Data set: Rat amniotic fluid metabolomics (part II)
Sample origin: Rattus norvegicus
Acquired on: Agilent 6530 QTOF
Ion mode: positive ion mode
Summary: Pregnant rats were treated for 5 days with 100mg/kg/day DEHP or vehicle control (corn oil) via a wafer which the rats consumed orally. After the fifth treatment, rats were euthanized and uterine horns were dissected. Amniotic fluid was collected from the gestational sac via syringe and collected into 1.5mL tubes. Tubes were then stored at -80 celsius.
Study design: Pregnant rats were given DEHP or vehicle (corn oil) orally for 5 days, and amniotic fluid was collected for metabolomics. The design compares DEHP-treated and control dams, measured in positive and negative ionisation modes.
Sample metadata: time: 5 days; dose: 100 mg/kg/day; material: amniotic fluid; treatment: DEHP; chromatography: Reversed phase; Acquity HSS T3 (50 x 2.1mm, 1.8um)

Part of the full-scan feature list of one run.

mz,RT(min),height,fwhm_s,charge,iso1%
127.502,1.01,1.8e3,4,-,-
136.507,1.02,4.6e3,5,-,-
161.009,1.02,3.1e3,5,-,-
113.505,1.02,2.8e3,4,-,-
148.099,1.03,2.3e3,3,-,-
125.068,1.03,2.0e3,3,-,-
249.052,1.05,2.8e3,6,-,-
97.969,1.05,1.9e3,9,-,-
211.118,1.06,2.3e3,6,-,-
198.079,1.06,2.1e3,7,-,-
202.116,1.06,1.8e3,6,-,-
349.007,1.06,1.7e3,3,-,-
198.007,1.06,2.8e3,3,-,-
143.032,1.06,2.7e3,14,-,-
198.076,1.06,2.4e3,9,-,-
183.203,1.06,2.3e3,3,-,-
247.016,1.06,2.0e3,5,-,-
162.998,1.06,1.9e3,4,-,-
90.502,1.07,2.3e3,5,-,-
138.052,1.07,1.9e3,5,-,-
295.068,1.07,1.8e3,4,-,-
338.054,1.07,1.8e3,6,-,-
101.022,1.07,1.8e3,3,-,-
156.981,1.08,3.7e3,4,-,-
86.060,1.10,4.7e3,7,-,-
202.114,1.10,2.1e3,6,-,-
97.975,1.11,1.8e3,3,-,-
331.133,1.12,3.3e3,11,-,-
145.029,1.12,2.4e3,4,-,-
158.963,1.13,1.6e3,6,-,-
252.134,1.14,2.7e3,11,-,-
145.035,1.15,2.7e3,5,-,-
105.015,1.16,2.6e3,4,-,-
142.958,1.16,1.9e3,5,-,-
190.078,1.16,1.7e3,3,-,-
158.113,1.16,1.7e3,5,-,-
259.092,1.17,4.7e3,5,1,16
125.529,1.17,2.4e3,5,-,-
274.057,1.17,1.8e3,3,-,-
123.536,1.17,1.7e3,5,-,-
214.002,1.18,5.7e3,6,-,-
153.039,1.18,4.5e3,12,-,-
111.532,1.18,3.8e3,6,-,-
149.025,1.18,3.0e3,4,-,-
229.976,1.18,2.4e3,6,-,-
70.505,1.18,1.9e3,5,-,-
281.076,1.18,1.9e3,5,-,-
82.013,1.18,1.7e3,5,-,-
191.023,1.19,5.9e3,12,-,-
107.071,1.19,2.1e3,8,-,-
148.096,1.19,2.0e3,4,-,-
97.972,1.19,2.0e3,4,-,-
192.030,1.20,2.1e3,9,-,-
168.015,1.21,2.7e3,4,-,-
126.977,1.21,2.0e3,21,-,-
269.160,1.21,1.8e3,4,-,-
151.039,1.22,1.8e3,11,-,-
114.055,1.23,4.5e3,5,-,-
188.054,1.23,3.7e3,12,-,-
90.054,1.23,3.6e3,5,-,-
174.992,1.23,3.5e3,9,-,-
157.026,1.24,2.2e3,3,-,-
126.980,1.24,2.1e3,13,-,-
132.002,1.24,1.8e3,16,-,-
160.103,1.25,3.9e3,3,-,-
169.054,1.25,3.8e3,5,-,-
202.117,1.25,3.4e3,10,-,-
144.988,1.25,1.9e3,13,-,-
115.051,1.25,1.8e3,14,-,-
142.962,1.26,2.2e3,10,-,-
218.136,1.26,7.1e3,7,-,-
167.063,1.26,3.4e3,3,-,-
129.136,1.26,1.7e3,3,-,-
138.053,1.27,4.2e3,11,-,-
157.131,1.27,1.9e3,5,-,-
206.100,1.28,6.0e3,5,-,-
231.142,1.28,4.3e3,3,-,-
229.153,1.28,3.5e3,32,-,-
119.048,1.29,8.4e3,6,-,-
582.174,1.29,5.4e3,4,1,35
266.032,1.29,4.5e3,7,-,-
185.083,1.29,1.9e3,3,-,-
220.035,1.30,5.7e3,5,-,-
189.006,1.30,4.5e3,5,-,-
363.153,1.30,4.5e3,4,1,24
170.089,1.30,3.8e3,9,-,-
385.135,1.30,3.4e3,5,-,-
213.121,1.30,3.3e3,14,-,-
156.980,1.30,2.4e3,7,-,-
401.103,1.30,2.3e3,6,-,-
338.053,1.30,2.0e3,4,-,-
267.055,1.31,2.7e3,6,-,-
242.114,1.31,2.5e3,6,-,-
188.125,1.31,2.4e3,7,-,-
226.054,1.31,2.6e3,7,-,-
126.064,1.32,6.6e3,9,-,-
171.062,1.32,4.6e3,5,-,-
221.091,1.32,3.0e3,10,-,-
264.094,1.32,2.9e3,7,-,-
110.007,1.32,2.5e3,4,-,-
215.017,1.33,2.7e3,10,-,-
223.084,1.33,2.3e3,9,-,-
262.038,1.34,2.0e3,4,-,-
142.997,1.37,2.5e3,3,-,-
170.092,1.38,3.0e3,7,-,-
189.009,1.39,5.7e3,4,-,-
184.029,1.39,3.8e3,4,-,-
247.050,1.39,3.6e3,5,-,-
160.097,1.39,2.5e3,9,-,-
200.002,1.39,1.7e3,6,-,-
241.154,1.40,4.5e3,21,1,23
143.000,1.40,3.2e3,4,-,-
124.029,1.40,2.9e3,4,-,-
175.012,1.40,1.7e3,6,-,-
201.568,1.41,2.6e3,5,-,-
403.130,1.41,2.3e3,9,-,-
228.086,1.41,2.0e3,3,-,-
404.126,1.41,1.7e3,7,-,-
307.047,1.43,3.3e3,5,-,-
136.069,1.43,2.0e3,5,-,-
421.094,1.46,2.8e3,11,-,-
269.089,1.46,2.4e3,21,-,-
301.143,1.46,5.9e3,10,-,-
186.111,1.46,4.6e3,8,-,-
188.054,1.46,2.3e3,9,-,-
418.249,1.46,1.8e3,10,-,-
454.220,1.47,4.2e3,10,1,32
285.178,1.47,3.6e3,10,-,-
166.075,1.47,2.8e3,9,-,-
448.210,1.47,2.4e3,9,-,-
385.130,1.47,2.0e3,6,-,-
399.111,1.48,5.5e3,10,1,26
231.084,1.48,4.3e3,11,-,-
470.190,1.48,2.0e3,9,-,-
232.027,1.48,1.6e3,14,-,-
329.142,1.49,2.3e3,11,-,-
476.201,1.49,2.1e3,10,-,-
405.190,1.50,2.9e3,14,-,-
347.149,1.50,2.8e3,10,-,-
258.107,1.50,2.0e3,9,-,-
112.050,1.50,1.7e3,6,-,-
280.093,1.51,2.6e3,7,-,-
228.084,1.54,3.6e3,5,-,-
447.202,1.55,2.6e3,10,-,-
206.102,1.56,2.9e3,4,-,-
251.062,1.56,2.2e3,5,-,-
176.065,1.56,7.6e3,13,-,-
431.211,1.56,3.9e3,5,-,-
88.103,1.56,3.2e3,14,-,-
251.065,1.56,2.0e3,11,-,-
300.116,1.57,1.9e3,7,-,-
249.052,1.57,1.6e3,7,-,-
146.081,1.58,5.4e3,7,-,-
274.096,1.58,3.2e3,16,-,-
306.132,1.58,2.2e3,6,-,-
218.139,1.60,6.9e3,7,1,13
128.070,1.61,2.9e3,9,-,-
186.112,1.62,2.5e3,5,-,-
129.064,1.62,2.2e3,7,-,-
231.002,1.65,2.5e3,5,-,-
191.025,1.65,1.6e3,5,-,-
150.052,1.66,8.1e3,5,-,-
85.015,1.66,4.9e3,6,-,-
299.090,1.66,2.4e3,5,-,-
80.948,1.66,2.3e3,4,-,-
191.022,1.66,2.3e3,10,-,-
138.050,1.66,2.1e3,14,-,-
185.089,1.66,1.6e3,5,-,-
130.072,1.66,5.9e3,6,-,-
144.066,1.66,2.2e3,3,-,-
203.072,1.68,3.1e3,3,-,-
194.117,1.69,5.6e3,48,-,-
127.041,1.70,1.6e3,5,-,-
150.057,1.71,2.0e3,8,-,-
126.981,1.71,3.0e3,9,-,-
174.990,1.71,2.1e3,24,-,-
138.053,1.71,1.9e3,12,-,-
203.077,1.74,3.5e3,5,-,-
177.949,1.74,2.6e3,34,-,-
130.085,1.74,2.2e3,37,-,-
189.007,1.75,3.4e3,6,-,-
145.043,1.75,2.0e3,18,-,-
126.088,1.75,1.8e3,5,-,-
221.091,1.76,6.3e3,10,1,19
191.025,1.76,2.3e3,6,-,-
115.039,1.77,7.3e3,9,-,-
141.102,1.77,4.6e3,5,-,-
151.057,1.77,3.7e3,10,-,-
136.042,1.78,7.3e3,3,-,-
173.042,1.78,6.1e3,13,-,-
100.040,1.78,2.5e3,11,-,-
325.102,1.78,1.8e3,6,1,29
72.081,1.79,4.5e3,47,-,-
284.102,1.80,2.0e3,6,-,-
443.129,1.81,4.3e3,4,1,25
276.145,1.81,4.1e3,11,1,15
146.082,1.81,3.2e3,6,-,-
152.062,1.81,1.7e3,7,-,-
58.066,1.83,4.3e3,7,-,-
145.035,1.84,5.0e3,8,-,-
